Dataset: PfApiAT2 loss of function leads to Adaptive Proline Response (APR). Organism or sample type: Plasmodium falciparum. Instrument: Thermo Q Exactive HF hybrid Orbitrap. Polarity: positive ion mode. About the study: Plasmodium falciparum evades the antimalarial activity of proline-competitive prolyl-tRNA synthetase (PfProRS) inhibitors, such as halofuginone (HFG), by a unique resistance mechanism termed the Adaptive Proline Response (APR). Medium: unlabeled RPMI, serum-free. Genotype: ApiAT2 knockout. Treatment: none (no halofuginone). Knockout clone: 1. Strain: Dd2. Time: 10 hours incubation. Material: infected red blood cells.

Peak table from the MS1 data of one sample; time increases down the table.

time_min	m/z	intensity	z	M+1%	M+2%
0.38	236.071	7.0e5	1	9	-
0.38	284.330	4.4e5	1	22	-
0.38	212.074	9.5e5	1	9	19
0.38	760.582	7.5e5	1	50	12
0.38	160.022	4.2e5	-	-	-
0.38	145.170	3.8e5	-	-	-
0.38	210.058	3.7e5	-	-	-
0.38	788.613	2.4e5	1	55	-
0.38	124.087	2.4e6	-	-	-
0.38	102.128	2.4e6	-	-	-
0.38	118.065	1.0e6	-	-	-
0.38	231.116	8.1e5	1	12	-
0.38	101.071	3.3e5	-	-	-
0.38	100.112	2.9e5	-	-	-
0.39	90.977	2.7e5	-	-	-
0.39	163.133	1.3e6	-	-	-
0.39	75.100	7.2e5	-	-	-
0.39	86.096	3.7e5	-	-	-
0.39	107.070	2.7e5	-	-	-
0.56	114.092	3.5e5	-	-	-
0.58	296.045	9.5e5	-	-	-
0.62	104.107	4.4e5	-	-	-
0.64	104.107	3.9e5	-	-	-
0.66	100.076	3.8e5	-	-	-
0.69	144.982	3.6e5	1	5	-
0.72	102.128	9.4e5	-	-	-
0.76	100.076	3.6e5	-	-	-
0.76	104.107	4.2e5	-	-	-
0.76	114.092	3.6e5	-	-	-
0.82	100.076	4.3e5	-	-	-
0.88	272.969	3.5e5	-	-	-
0.88	130.159	6.6e5	-	-	-
0.91	144.982	4.1e5	1	4	-
0.91	100.076	4.0e5	-	-	-
0.94	100.076	3.9e5	-	-	-
0.95	265.003	4.2e5	-	-	-
0.95	104.107	2.9e5	-	-	-
0.95	86.096	2.3e5	-	-	-
0.98	250.987	9.8e5	-	-	-
1.00	195.088	2.4e5	-	-	-
1.03	100.076	4.4e5	-	-	-
1.05	223.988	3.7e5	-	-	-
1.06	74.096	2.2e6	-	-	-
1.06	100.076	4.3e5	-	-	-
1.08	144.982	4.1e5	-	-	-
1.11	100.076	5.2e5	1	7	-
1.11	130.159	5.9e5	-	-	-
1.11	296.045	3.5e5	-	-	-
1.14	114.092	3.8e5	-	-	-
1.16	215.978	2.3e6	-	-	-
1.16	237.960	5.1e5	-	-	-
1.16	233.005	2.4e5	-	-	-
1.17	123.081	4.4e5	-	-	-
1.18	355.063	2.1e6	1	21	4
1.18	369.351	6.3e5	1	31	4
1.19	275.258	3.8e5	1	17	-
1.26	364.341	5.3e5	1	22	-
1.26	336.310	5.1e5	1	20	-
1.26	416.267	3.3e5	1	20	-
1.26	421.222	3.0e5	1	21	-
1.27	319.284	4.0e5	1	23	-
1.29	130.159	6.3e5	-	-	-
1.29	230.140	4.6e5	-	-	-
1.29	228.195	2.5e5	-	-	-
1.34	100.076	4.8e5	-	-	-
1.35	158.154	3.4e5	-	-	-
1.35	408.368	3.0e5	-	-	-
1.35	380.336	3.0e5	-	-	-
1.36	460.293	3.1e5	1	25	-
1.36	164.092	3.4e5	-	-	-
1.36	146.081	3.0e5	1	9	-
1.37	265.003	7.8e5	1	4	-
1.40	100.076	5.0e5	-	-	-
1.44	100.076	4.1e5	-	-	-
1.45	100.076	3.8e5	-	-	-
1.45	250.987	1.6e6	-	-	-
1.46	272.969	3.0e5	-	-	-
1.47	429.318	3.5e5	1	25	-
1.47	504.319	2.5e5	1	27	-
1.47	452.394	2.5e5	1	27	-
1.47	424.363	4.7e5	1	21	-
1.48	100.076	4.4e5	-	-	-
1.52	86.096	2.6e5	-	-	-
1.55	99.864	2.5e5	-	-	-
1.55	100.088	2.4e5	-	-	-
1.57	97.421	3.2e5	-	-	-
1.57	97.197	3.0e5	-	-	-
1.59	766.654	5.4e5	1	55	-
1.59	792.669	3.3e5	1	56	-
1.59	794.684	3.0e5	1	44	25
1.60	680.580	3.6e5	-	-	-
1.61	682.595	2.3e5	1	38	-
1.63	605.550	2.1e6	1	38	9
1.63	680.478	1.7e6	1	48	-
1.63	601.519	1.6e6	-	-	-
1.63	644.530	1.3e6	-	-	-
1.63	70.951	9.9e5	-	-	-
1.63	667.527	6.5e5	1	39	-
1.63	361.273	5.7e5	1	26	-
1.63	671.560	4.1e5	1	42	-
1.63	648.555	3.9e5	-	-	-
1.63	287.236	3.5e5	-	-	-
1.63	666.602	3.4e5	1	48	-
1.63	678.565	3.2e5	-	-	-
1.63	674.570	2.5e5	1	35	-
1.63	269.226	2.4e5	1	27	-
1.63	684.554	1.7e6	1	45	-
1.63	645.543	1.4e6	1	51	-
1.63	664.585	1.3e6	1	48	-
1.63	73.394	4.3e5	-	-	-
1.63	599.503	3.9e5	-	-	-
1.63	71.063	3.7e5	-	-	-
1.63	71.175	3.5e5	-	-	-
1.63	708.510	3.3e5	1	54	20
1.63	625.518	2.8e5	-	-	-
1.63	591.534	2.6e5	1	39	-
1.63	652.586	2.4e5	1	52	-
1.63	691.526	2.4e5	1	59	-
1.63	624.555	8.1e5	-	-	-
1.63	682.538	5.2e5	1	55	-
1.64	602.522	5.8e5	-	-	-
1.64	666.512	3.4e5	-	-	-
1.64	626.571	9.3e5	1	46	9
1.64	621.545	9.1e5	1	65	-
1.64	263.236	6.7e5	-	-	-
1.64	335.257	5.7e5	1	21	-
1.64	654.566	4.9e5	-	-	-
1.64	669.544	4.4e5	1	39	-
1.64	610.183	3.3e5	-	-	-
1.64	70.950	3.2e5	-	-	-
1.64	363.289	3.1e5	-	-	-
1.64	285.221	2.9e5	1	28	-
1.64	387.289	2.8e5	-	-	-
1.64	650.570	2.4e5	-	-	-
1.65	608.525	2.1e6	1	45	-
1.65	656.524	1.0e6	1	44	-
1.65	595.529	7.7e5	1	46	-
1.65	73.716	7.1e5	-	-	-
1.65	70.727	6.9e5	-	-	-
1.65	585.527	3.7e5	-	-	-
1.65	637.482	3.6e5	1	40	-
1.65	623.562	3.5e5	-	-	-
1.65	325.273	3.0e5	-	-	-
1.65	359.257	2.7e5	1	28	-
1.65	682.486	2.4e5	-	-	-
1.65	641.511	1.9e6	1	40	-
1.65	615.496	1.5e6	1	41	-
1.65	619.529	1.3e6	1	53	-
1.65	639.496	1.1e6	1	37	-
1.65	575.502	8.8e5	1	45	-
1.65	665.510	6.9e5	-	-	-
1.65	536.165	5.2e5	1	52	29
1.65	70.503	5.0e5	-	-	-
1.65	630.509	4.7e5	1	22	-
1.65	606.510	4.1e5	1	38	-
1.65	625.558	3.8e5	-	-	-
1.65	652.552	3.7e5	1	55	-
1.65	496.421	3.6e5	1	23	-
1.65	582.509	3.5e5	1	44	-
1.65	549.488	3.1e5	-	-	-
1.65	73.827	3.1e5	-	-	-
1.65	70.839	2.9e5	-	-	-
1.65	676.549	2.7e5	1	55	-
1.65	589.481	2.7e5	1	35	-
1.65	627.535	2.7e5	-	-	-
1.65	593.514	2.6e5	-	-	-
1.65	70.726	2.4e5	-	-	-
1.66	311.257	5.9e5	1	25	-
1.66	591.498	5.0e5	1	50	-
1.66	327.289	4.6e5	-	-	-
1.66	613.481	4.2e5	1	44	-
1.66	614.440	4.1e5	-	-	-
1.66	598.540	4.1e5	1	43	-
1.66	656.337	1.1e6	1	16	-
1.66	584.524	6.9e5	-	-	-
1.66	633.486	4.4e5	1	36	-
1.66	659.500	3.3e5	-	-	-
1.66	657.484	3.0e5	-	-	-
1.66	626.535	2.5e5	-	-	-
1.67	70.810	6.7e5	-	-	-
1.68	468.389	8.8e5	1	29	-
1.68	72.702	5.2e5	-	-	-
1.68	575.283	4.0e5	1	30	-
1.68	473.344	3.7e5	1	24	-
1.68	634.648	3.4e5	1	46	-
1.68	71.086	2.6e5	-	-	-
1.69	419.315	8.4e5	1	35	-
1.69	371.315	5.1e5	1	29	-
1.69	280.162	2.5e5	-	-	-
1.70	682.362	2.4e5	-	-	-
1.70	371.101	2.3e5	-	-	-
1.70	167.034	6.0e5	-	-	-
1.70	545.350	4.3e5	-	-	-
1.70	546.345	3.5e5	1	39	-
1.70	518.338	2.9e5	-	-	-
1.70	190.050	2.7e5	-	-	-
1.70	526.461	2.6e5	1	45	-
1.71	431.234	9.1e5	1	31	-
1.71	560.385	3.0e5	1	42	-
1.71	525.253	2.6e5	1	37	-
1.72	429.372	2.2e6	1	31	6
1.72	377.228	5.5e5	1	23	-
1.72	329.160	5.4e5	1	19	-
1.73	403.232	1.2e6	1	25	-
1.73	172.115	1.1e6	1	11	-
1.73	413.265	8.8e5	1	25	-
1.73	249.184	4.4e5	-	-	-
1.73	361.221	3.2e5	-	-	-
1.73	279.159	1.4e6	-	-	-
1.73	546.437	5.1e5	1	38	-
1.73	458.399	4.9e5	1	32	-
1.73	556.457	2.8e5	1	43	-
1.74	544.421	8.4e5	-	-	-
1.74	484.254	5.8e5	1	28	-
1.74	227.127	5.0e5	1	18	-
1.74	549.376	4.2e5	-	-	-
1.74	205.086	3.9e5	-	-	-
1.74	464.381	3.4e5	-	-	-
1.74	337.143	3.0e5	-	-	-
1.74	390.336	5.4e5	1	29	-
1.74	475.297	3.0e5	1	40	-
1.74	345.256	2.7e5	-	-	-
1.74	321.241	2.6e5	-	-	-
1.75	116.053	5.4e5	-	-	-
1.75	343.153	4.5e5	1	26	-
1.75	163.075	2.0e6	-	-	-
1.75	299.258	6.6e5	1	20	-
1.75	221.096	2.8e5	-	-	-
1.76	307.226	2.4e6	1	20	-
1.76	518.405	9.8e5	1	32	-
1.76	330.263	4.8e5	1	18	-
1.76	355.299	3.5e5	-	-	-
1.76	373.309	2.7e5	-	-	-
1.77	157.122	1.8e6	1	10	-
1.77	530.442	1.7e6	1	31	8
1.77	225.148	8.8e5	-	-	-
1.77	495.404	7.1e5	1	33	-
1.77	245.138	6.9e5	1	13	-
1.77	149.060	6.1e5	-	-	-
1.77	523.360	6.0e5	1	31	-
1.77	295.226	5.8e5	1	24	-
1.77	289.216	4.4e5	-	-	-
1.77	287.236	3.6e5	-	-	-
1.77	269.247	3.6e5	-	-	-
1.77	279.231	3.4e5	-	-	-
1.77	483.367	3.2e5	1	28	-
1.77	545.424	3.1e5	-	-	-
1.77	322.273	2.8e5	-	-	-
1.77	305.247	2.7e5	-	-	-
1.77	281.247	2.6e5	-	-	-
1.77	229.143	1.9e6	1	13	-
1.77	467.372	1.6e6	1	33	-
1.77	493.388	1.2e6	1	32	-
1.77	531.407	1.1e6	1	35	-
1.77	526.410	4.7e5	-	-	-
1.77	347.218	4.3e5	-	-	-
1.77	553.389	3.0e5	-	-	-
1.77	551.392	2.9e5	-	-	-
1.78	507.365	1.4e6	1	35	-
1.78	533.381	9.5e5	1	35	-
1.78	488.394	6.3e5	1	37	-
1.78	539.392	3.4e5	1	37	-
1.78	500.394	2.8e5	1	36	-
1.78	565.407	2.7e5	-	-	-
1.78	491.373	2.5e5	-	-	-
1.78	535.397	6.9e5	1	32	-
1.78	514.409	4.8e5	1	35	-
1.79	431.094	7.5e5	1	32	-
1.79	474.378	5.2e5	-	-	-
1.79	481.388	4.7e5	1	34	-
1.79	512.415	3.9e5	1	30	-
1.79	517.371	3.6e5	1	35	61
1.79	594.160	3.5e5	-	-	-
1.79	493.350	3.1e5	-	-	-
1.79	619.308	3.0e5	-	-	-
1.79	86.096	2.9e5	-	-	-
1.79	215.127	2.4e5	-	-	-
1.79	337.273	1.8e6	1	24	-
1.79	463.378	1.0e6	-	-	-
1.79	584.524	9.4e5	1	41	-
1.79	595.529	7.6e5	-	-	-
1.79	133.065	7.1e5	-	-	-
1.79	516.426	6.8e5	1	32	-
1.79	601.518	6.2e5	1	40	-
1.79	621.545	6.0e5	1	57	-
1.79	575.502	5.9e5	1	39	-
1.79	606.553	5.6e5	1	23	-
1.79	285.242	5.2e5	-	-	-
1.79	646.545	4.8e5	-	-	-
1.79	624.555	4.3e5	1	36	-
1.79	598.540	4.1e5	1	45	-
1.79	445.367	3.8e5	1	32	-
1.79	586.541	3.6e5	1	54	-
1.79	70.951	3.4e5	-	-	-
1.79	549.487	3.4e5	-	-	-
1.79	623.561	2.9e5	-	-	-
1.79	582.342	2.9e5	1	42	-
1.79	483.404	2.8e5	-	-	-
1.79	509.384	2.6e5	-	-	-
1.79	589.480	2.5e5	-	-	-
1.80	617.511	2.3e6	1	46	-
1.80	603.534	1.7e6	1	44	-
1.80	367.335	1.4e6	1	30	56
1.80	265.003	1.3e6	-	-	-
1.80	619.529	6.5e5	1	45	-
1.80	626.571	6.1e5	1	44	-
1.80	397.382	6.0e5	1	25	-
1.80	200.972	6.0e5	-	-	-
1.80	311.257	6.0e5	1	26	-
1.80	175.148	5.4e5	-	-	-
1.80	327.289	4.1e5	-	-	-
1.80	203.179	4.0e5	-	-	-
1.80	439.341	4.0e5	-	-	-
1.80	81.070	3.9e5	-	-	-
1.80	365.319	2.7e5	-	-	-
1.80	383.366	4.2e5	1	35	-
1.80	395.366	3.4e5	-	-	-
1.80	205.195	2.7e5	-	-	-
1.80	431.279	1.8e6	1	31	-
1.80	605.550	1.4e6	-	-	-
1.80	645.542	1.1e6	-	-	-
1.80	161.132	8.9e5	-	-	-
1.80	121.101	7.8e5	-	-	-
1.80	375.216	7.1e5	1	26	-
1.80	243.210	6.9e5	1	19	-
1.80	135.117	5.6e5	-	-	-
1.80	149.132	5.3e5	-	-	-
1.80	189.164	3.5e5	-	-	-
1.80	596.535	3.5e5	-	-	-
1.80	219.211	3.3e5	-	-	-
1.80	105.070	3.0e5	-	-	-
1.80	370.344	3.0e5	-	-	-
1.80	92.336	2.9e5	-	-	-
1.80	325.273	2.6e5	-	-	-
1.80	361.273	2.6e5	-	-	-
1.80	259.242	2.5e5	-	-	-
1.80	518.442	2.5e5	-	-	-
1.81	223.988	1.7e6	-	-	-
1.81	319.153	6.1e5	1	23	-
1.81	147.117	5.9e5	-	-	-
1.81	272.969	4.8e5	-	-	-
1.81	661.155	4.4e5	1	38	-
1.81	257.226	4.3e5	-	-	-
1.81	217.143	3.4e5	-	-	-
1.81	521.381	3.3e5	-	-	-
1.81	479.334	2.5e5	-	-	-
1.81	502.244	2.5e5	-	-	-
1.81	381.351	2.5e5	-	-	-
1.81	217.195	2.5e5	-	-	-
1.81	163.148	2.5e5	-	-	-
1.81	182.962	5.1e5	-	-	-
1.81	616.175	5.1e5	1	43	-
1.82	399.325	9.9e5	1	33	-
1.82	569.315	3.8e5	-	-	-
1.82	291.101	4.6e5	-	-	-
1.82	455.372	3.2e5	-	-	-
1.83	462.202	2.2e6	1	29	-
1.83	393.285	2.1e6	1	23	5
1.83	376.259	1.5e6	1	21	-
1.83	632.451	8.4e5	1	41	-
1.83	398.241	6.4e5	-	-	-
1.83	387.325	4.8e5	1	22	-
1.83	435.346	3.5e5	1	31	-
1.83	490.410	3.3e5	-	-	-
1.83	104.107	3.0e5	-	-	-
1.83	209.117	2.6e5	-	-	-
1.83	409.331	2.5e5	-	-	-
1.83	495.366	2.4e5	-	-	-
1.83	449.148	2.4e6	1	19	-
1.83	417.336	1.9e6	1	30	-
1.83	457.329	8.0e5	1	30	-
1.83	421.317	7.4e5	1	25	-
1.83	522.238	7.1e5	1	25	-
1.84	676.658	3.6e5	1	52	-
1.84	484.184	2.9e5	-	-	-
1.84	411.310	2.8e5	-	-	-
1.85	157.049	5.4e5	-	-	-
1.85	203.091	7.8e5	-	-	-
1.85	418.176	6.1e5	1	42	-
1.85	656.633	3.9e5	1	55	-
1.85	563.264	2.5e5	1	54	-
1.85	654.618	2.4e5	1	53	-
1.85	674.643	5.9e5	1	51	-
1.85	672.627	4.0e5	1	52	-
1.85	70.067	2.9e5	-	-	-
1.86	670.610	1.7e6	1	49	-
1.86	72.069	4.1e5	-	-	-
1.86	237.185	2.9e5	-	-	-
1.86	277.128	1.1e6	-	-	-
1.86	454.173	5.2e5	1	28	-
1.86	655.275	5.1e5	-	-	-
1.86	634.612	3.7e5	1	41	-
1.87	668.594	1.3e6	1	42	-
1.87	597.270	1.2e6	1	42	10
1.87	211.109	1.0e6	1	8	-
1.87	98.984	5.8e5	-	-	-
1.87	329.149	5.5e5	1	24	-
1.87	448.186	4.8e5	1	29	-
1.87	155.047	4.4e5	-	-	-
1.87	297.242	4.0e5	-	-	-
